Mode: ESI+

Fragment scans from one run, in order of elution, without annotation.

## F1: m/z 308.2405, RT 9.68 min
++++ (50-100%): 290.218, 290.206, 192.138, 137.078, 136.077, 122.069 | +++ (15-50%): 271.090, 234.749, 207.158, 198.900, 177.132, 136.106, 135.068, 125.094, 124.040, 123.100, 102.971, 91.050

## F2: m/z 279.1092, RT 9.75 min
++++ (50-100%): 219.057, 153.957, 149.026, 135.945 | +++ (15-50%): 236.037, 201.068, 194.993, 179.017, 179.003, 177.984, 177.004, 176.989, 176.969, 173.054, 167.092, 154.966, 148.991, 136.954

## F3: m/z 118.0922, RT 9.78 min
++++ (50-100%): 113.962, 111.983, 103.052, 95.975, 91.056, 88.062 | +++ (15-50%): 78.947

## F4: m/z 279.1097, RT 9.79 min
++++ (50-100%): 219.059, 176.985, 149.024 | +++ (15-50%): 202.997, 202.052, 179.003, 178.977, 173.058, 153.958, 136.952 | ++ (4-15%): 205.016, 176.973, 158.979, 154.075, 150.025, 132.995, 132.969, 118.942

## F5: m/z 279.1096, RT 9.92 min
++++ (50-100%): 219.059, 176.984, 149.024 | +++ (15-50%): 279.111, 238.045, 203.000, 201.046, 196.002, 179.002, 178.976, 177.983, 176.999, 173.054, 159.982, 158.973, 148.987, 130.977 | ++ (4-15%): 136.950

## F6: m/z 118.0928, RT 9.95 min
++++ (50-100%): 113.962, 107.023, 90.909 | +++ (15-50%): 96.966, 88.880

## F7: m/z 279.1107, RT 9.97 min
++++ (50-100%): 149.024 | +++ (15-50%): 238.046, 219.058, 205.015, 202.999, 201.047, 179.001, 176.982, 154.074, 153.957, 137.948, 136.956, 130.979 | ++ (4-15%): 219.092, 163.980, 150.027, 135.949, 90.947

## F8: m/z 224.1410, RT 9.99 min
++++ (50-100%): 165.056, 121.064, 93.070 | +++ (15-50%): 120.055, 91.061, 91.054, 77.041 | ++ (4-15%): 222.156, 182.974, 166.056, 163.046, 161.969, 119.049, 117.000, 107.051, 107.043, 100.954, 93.080

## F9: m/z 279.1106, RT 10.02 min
++++ (50-100%): 219.059, 202.998, 176.983, 149.023 | +++ (15-50%): 238.048, 195.013, 179.000, 177.982, 176.996, 173.052, 162.971, 158.976, 154.970, 153.956, 148.990, 136.952, 131.990, 114.994

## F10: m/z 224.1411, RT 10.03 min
++++ (50-100%): 165.055, 93.070 | +++ (15-50%): 121.065, 91.060, 91.057, 91.053 | ++ (4-15%): 199.026, 171.074, 166.071, 165.080, 160.969, 155.974, 130.004, 120.060, 119.052, 108.964, 95.059, 89.041

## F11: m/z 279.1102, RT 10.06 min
++++ (50-100%): 219.058, 205.012, 176.986, 149.023 | +++ (15-50%): 238.051, 236.034, 221.044, 219.041, 202.994, 201.046, 177.980, 173.054, 165.990, 163.977, 158.976, 141.012, 131.974, 100.966

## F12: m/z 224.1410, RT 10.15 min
++++ (50-100%): 165.056, 121.066, 93.071 | +++ (15-50%): 91.055 | ++ (4-15%): 222.107, 209.022, 193.987, 181.016, 177.126, 166.055, 156.203, 155.978, 154.089, 119.047, 118.068, 118.043, 116.047, 89.040

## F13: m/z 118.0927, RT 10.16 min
++++ (50-100%): 113.962, 110.988, 107.953, 103.058, 91.066, 91.052 | +++ (15-50%): 70.074

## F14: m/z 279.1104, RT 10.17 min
++++ (50-100%): 176.984, 149.023 | +++ (15-50%): 279.114, 236.033, 219.056, 201.050, 197.021, 196.005, 173.049, 153.960, 136.953, 118.944 | ++ (4-15%): 194.992, 163.982, 159.969, 154.960, 121.030, 103.058

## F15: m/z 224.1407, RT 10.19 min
++++ (50-100%): 165.056, 121.064, 91.057 | +++ (15-50%): 93.070 | ++ (4-15%): 220.053, 187.962, 166.078, 165.123, 155.970, 154.983, 149.023, 136.051, 135.065, 135.045, 119.050, 107.046, 94.080, 90.048

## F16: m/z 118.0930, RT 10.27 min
++++ (50-100%): 114.982, 110.998, 108.037, 105.048, 105.037, 103.063, 97.005, 87.003, 86.100, 85.091 | +++ (15-50%): 111.085, 101.947

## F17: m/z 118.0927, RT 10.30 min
++++ (50-100%): 114.037, 113.985, 90.948, 89.973, 77.922 | +++ (15-50%): 115.955, 104.900, 102.967, 100.879, 94.943

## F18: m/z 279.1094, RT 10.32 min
++++ (50-100%): 219.059, 176.982, 149.022 | +++ (15-50%): 219.098, 203.002, 194.992, 179.006, 178.996, 176.994, 173.052, 158.979, 158.969, 153.956, 149.048, 136.954, 118.943 | ++ (4-15%): 196.994, 163.976

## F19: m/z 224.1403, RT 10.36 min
++++ (50-100%): 165.056, 91.056 | +++ (15-50%): 121.065, 93.070 | ++ (4-15%): 214.991, 171.048, 166.067, 166.057, 151.024, 144.002, 132.986, 129.996, 122.093, 121.074, 119.059, 103.057, 92.056, 77.038

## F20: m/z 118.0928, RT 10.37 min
++++ (50-100%): 113.967, 105.037, 99.030, 90.901 | +++ (15-50%): 106.101, 103.946, 84.981, 82.938

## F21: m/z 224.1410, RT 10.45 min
++++ (50-100%): 165.056, 165.053, 121.066, 93.069, 91.054 | +++ (15-50%): 121.075, 119.049, 107.049, 79.060 | ++ (4-15%): 200.973, 196.975, 187.954, 167.060, 165.124, 138.070, 133.959, 116.971, 77.041

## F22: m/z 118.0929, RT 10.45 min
++++ (50-100%): 111.988, 96.048, 92.997

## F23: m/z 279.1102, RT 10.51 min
++++ (50-100%): 176.984, 149.024 | +++ (15-50%): 220.061, 219.062, 219.052, 203.007, 201.046, 183.036, 179.003, 177.984, 158.978, 154.081, 153.958, 136.955, 118.943 | ++ (4-15%): 195.013, 178.014, 135.944

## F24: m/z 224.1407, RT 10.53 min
++++ (50-100%): 165.056, 121.065, 93.069, 91.054 | +++ (15-50%): 103.053 | ++ (4-15%): 205.086, 194.070, 177.952, 166.082, 166.058, 163.108, 153.006, 129.977, 120.063, 120.055, 119.049, 107.083, 92.068

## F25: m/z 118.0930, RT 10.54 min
++++ (50-100%): 106.936, 105.037, 96.033, 87.001, 84.945 | +++ (15-50%): 113.965, 107.857, 104.875, 84.902

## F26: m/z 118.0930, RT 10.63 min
++++ (50-100%): 113.964, 112.984, 90.948, 89.939, 74.941 | +++ (15-50%): 95.877

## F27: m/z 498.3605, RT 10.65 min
++++ (50-100%): 199.134 | +++ (15-50%): 331.213, 200.139 | ++ (4-15%): 498.365, 463.274, 422.242, 316.892, 290.167, 253.890, 240.903, 223.983, 222.944, 200.149, 193.919, 184.079, 184.067, 181.016, 113.089

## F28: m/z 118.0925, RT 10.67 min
++++ (50-100%): 116.070, 115.945, 106.955, 106.944, 98.984 | +++ (15-50%): 111.140, 93.917

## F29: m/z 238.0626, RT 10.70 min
++++ (50-100%): 158.971 | +++ (15-50%): 213.937, 188.925, 177.052, 165.032, 162.999, 153.010, 145.965, 145.928, 140.998, 136.929, 132.070, 130.981, 125.005, 107.048, 105.066, 90.976, 89.898

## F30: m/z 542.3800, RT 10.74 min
++++ (50-100%): 199.134 | +++ (15-50%): 507.317 | ++ (4-15%): 542.372, 508.329, 419.262, 414.430, 333.211, 331.215, 200.133, 199.160, 184.075 | + (0-4%): 422.960, 387.900, 340.832, 215.090, 206.047, 189.089, 147.062

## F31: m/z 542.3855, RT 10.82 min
++++ (50-100%): 199.132 | +++ (15-50%): 507.317, 507.312, 200.137 | ++ (4-15%): 508.324, 508.307, 331.211, 109.102 | + (0-4%): 515.799, 510.790, 405.941, 371.199, 365.871, 243.159, 176.086, 173.115, 149.057, 109.122

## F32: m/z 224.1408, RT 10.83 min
++++ (50-100%): 165.056, 93.069, 91.055 | +++ (15-50%): 224.143, 166.057, 165.073, 135.044, 122.068, 121.064, 94.070, 90.047 | ++ (4-15%): 167.036, 163.056, 122.038, 121.023, 120.057, 119.066, 79.053

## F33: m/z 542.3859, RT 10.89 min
++++ (50-100%): 199.135 | +++ (15-50%): 507.316, 442.866, 437.162, 331.218, 133.088 | ++ (4-15%): 539.349, 497.322, 475.156, 470.323, 461.813, 435.257, 407.751, 405.962, 300.070, 266.197, 237.110, 140.067

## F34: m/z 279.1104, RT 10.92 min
++++ (50-100%): 176.986, 149.021, 118.941 | +++ (15-50%): 236.037, 219.051, 219.020, 205.005, 202.991, 201.052, 195.997, 194.993, 178.994, 159.976, 158.974, 153.957, 150.029, 119.944, 95.085

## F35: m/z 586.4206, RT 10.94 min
++++ (50-100%): 199.140, 199.132 | +++ (15-50%): 584.303, 551.314, 485.813, 383.040, 227.962, 200.134, 184.077, 176.993, 173.097, 147.071 | ++ (4-15%): 352.880, 276.078, 256.100, 200.905, 194.085, 170.143

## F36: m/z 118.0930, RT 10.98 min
++++ (50-100%): 105.041, 98.060, 85.963 | +++ (15-50%): 100.942

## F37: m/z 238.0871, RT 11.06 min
++++ (50-100%): 236.136, 230.072, 176.988, 153.959, 103.056 | +++ (15-50%): 223.065, 220.069, 202.963, 194.988, 194.124, 160.998, 159.002, 156.972, 135.949, 127.007, 115.983, 92.058, 91.056

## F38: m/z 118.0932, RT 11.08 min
++++ (50-100%): 113.964, 105.037, 97.010, 96.008 | +++ (15-50%): 108.888, 105.956

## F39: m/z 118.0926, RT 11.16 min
++++ (50-100%): 105.040, 97.010 | +++ (15-50%): 106.119, 90.947, 76.934

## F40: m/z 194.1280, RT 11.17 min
++++ (50-100%): 135.045 | +++ (15-50%): 136.048, 133.064, 107.049 | ++ (4-15%): 192.139, 165.075, 148.964, 144.079, 143.971, 138.079, 136.959, 133.081, 125.001, 108.061, 105.071, 96.054, 94.898, 79.059

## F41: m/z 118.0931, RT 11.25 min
++++ (50-100%): 112.967, 111.984, 102.047, 99.952, 73.929 | +++ (15-50%): 116.111

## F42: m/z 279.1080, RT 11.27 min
++++ (50-100%): 176.986, 149.027 | +++ (15-50%): 238.046, 219.070, 219.055, 205.015, 203.000, 197.015, 179.004, 178.082, 177.997, 177.985, 176.083, 173.059, 171.041, 158.974, 153.957, 135.945

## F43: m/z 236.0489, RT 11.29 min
++++ (50-100%): 125.003 | +++ (15-50%): 231.943, 213.941, 203.035, 195.957, 185.988, 177.979, 177.055, 176.974, 174.053, 167.963, 159.997, 153.944, 143.114, 132.998, 132.057, 125.943, 118.071

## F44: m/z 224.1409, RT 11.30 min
++++ (50-100%): 165.056, 91.054 | +++ (15-50%): 121.068, 93.069 | ++ (4-15%): 207.901, 207.079, 198.995, 186.944, 178.126, 167.061, 162.979, 143.960, 122.069, 119.051, 118.043, 116.971, 92.058, 77.040

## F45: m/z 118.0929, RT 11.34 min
++++ (50-100%): 113.965, 105.040 | +++ (15-50%): 116.103, 115.010, 111.987, 97.974, 83.939

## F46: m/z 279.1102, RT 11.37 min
++++ (50-100%): 176.986, 149.025 | +++ (15-50%): 237.031, 221.011, 219.060, 202.998, 201.047, 197.007, 191.003, 179.002, 177.987, 176.971, 173.053, 158.974, 153.957, 136.951 | ++ (4-15%): 148.988, 132.998

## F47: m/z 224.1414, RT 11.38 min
++++ (50-100%): 165.056 | +++ (15-50%): 149.024, 121.064, 93.069, 91.054 | ++ (4-15%): 182.080, 166.067, 166.057, 162.105, 144.977, 119.048, 118.081, 103.055, 97.004, 95.046, 94.066, 93.079, 91.061

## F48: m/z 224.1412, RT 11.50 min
++++ (50-100%): 165.054, 93.070, 91.053 | +++ (15-50%): 166.057, 91.064 | ++ (4-15%): 198.182, 180.018, 171.977, 165.076, 163.038, 149.027, 126.924, 121.087, 121.074, 119.044, 114.948, 95.047, 81.070

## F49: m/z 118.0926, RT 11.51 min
++++ (50-100%): 113.964, 110.022, 87.003 | +++ (15-50%): 93.002

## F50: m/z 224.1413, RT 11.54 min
++++ (50-100%): 165.056, 93.070, 91.054 | +++ (15-50%): 121.067, 77.038 | ++ (4-15%): 207.985, 187.967, 165.086, 163.046, 155.976, 149.104, 140.971, 129.995, 97.002, 95.047, 92.977, 79.060, 79.052

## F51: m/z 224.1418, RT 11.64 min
++++ (50-100%): 165.056, 91.054 | +++ (15-50%): 121.063, 93.072 | ++ (4-15%): 210.925, 167.057, 166.053, 164.038, 155.976, 135.041, 121.020, 120.060, 119.046, 108.954, 105.041, 103.055, 95.052, 93.083

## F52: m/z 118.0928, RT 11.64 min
++++ (50-100%): 114.943, 113.962, 102.054, 99.958, 96.035 | +++ (15-50%): 114.044, 113.939, 111.899, 111.059, 102.948

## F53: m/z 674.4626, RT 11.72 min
++++ (50-100%): 185.099 | +++ (15-50%): 186.101 | ++ (4-15%): 613.119, 612.414, 230.089, 229.091, 187.098, 126.026, 86.093 | + (0-4%): 668.261, 636.794, 594.457, 560.199, 439.406, 409.307, 370.819, 231.090, 224.141

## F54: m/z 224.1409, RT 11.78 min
++++ (50-100%): 165.056, 121.067, 93.069, 91.055 | +++ (15-50%): 119.051 | ++ (4-15%): 182.961, 173.117, 166.060, 163.040, 149.022, 142.966, 116.967, 105.038, 103.057, 91.065, 89.040, 79.054, 77.038

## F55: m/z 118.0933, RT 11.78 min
++++ (50-100%): 111.983, 109.945, 105.038 | +++ (15-50%): 114.044, 113.964, 106.103, 87.005 | ++ (4-15%): 104.895

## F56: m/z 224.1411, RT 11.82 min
++++ (50-100%): 195.092, 165.055 | +++ (15-50%): 169.036, 167.073, 121.063, 93.070, 91.054 | ++ (4-15%): 222.110, 215.985, 196.973, 196.093, 192.068, 166.063, 155.975, 119.049, 94.073, 91.064, 79.055

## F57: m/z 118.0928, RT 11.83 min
++++ (50-100%): 102.057

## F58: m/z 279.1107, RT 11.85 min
++++ (50-100%): 219.058, 176.986, 149.024 | +++ (15-50%): 202.998, 177.979, 158.975, 136.952 | ++ (4-15%): 258.074, 236.034, 220.061, 196.986, 196.003, 191.002, 180.109, 173.049, 133.023, 122.999, 90.946

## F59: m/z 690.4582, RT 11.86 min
++++ (50-100%): 201.095 | +++ (15-50%): 183.082 | ++ (4-15%): 646.436, 629.415, 246.100, 202.097, 183.106, 118.082 | + (0-4%): 690.467, 688.924, 681.702, 674.777, 628.421, 247.090, 246.091, 204.100, 201.057, 102.092

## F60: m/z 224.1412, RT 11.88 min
++++ (50-100%): 169.035, 165.056, 93.070, 91.055 | +++ (15-50%): 209.012, 207.029, 198.954, 195.095, 149.025, 121.069 | ++ (4-15%): 197.972, 196.972, 178.136, 166.062, 157.000, 151.023, 119.046, 77.038
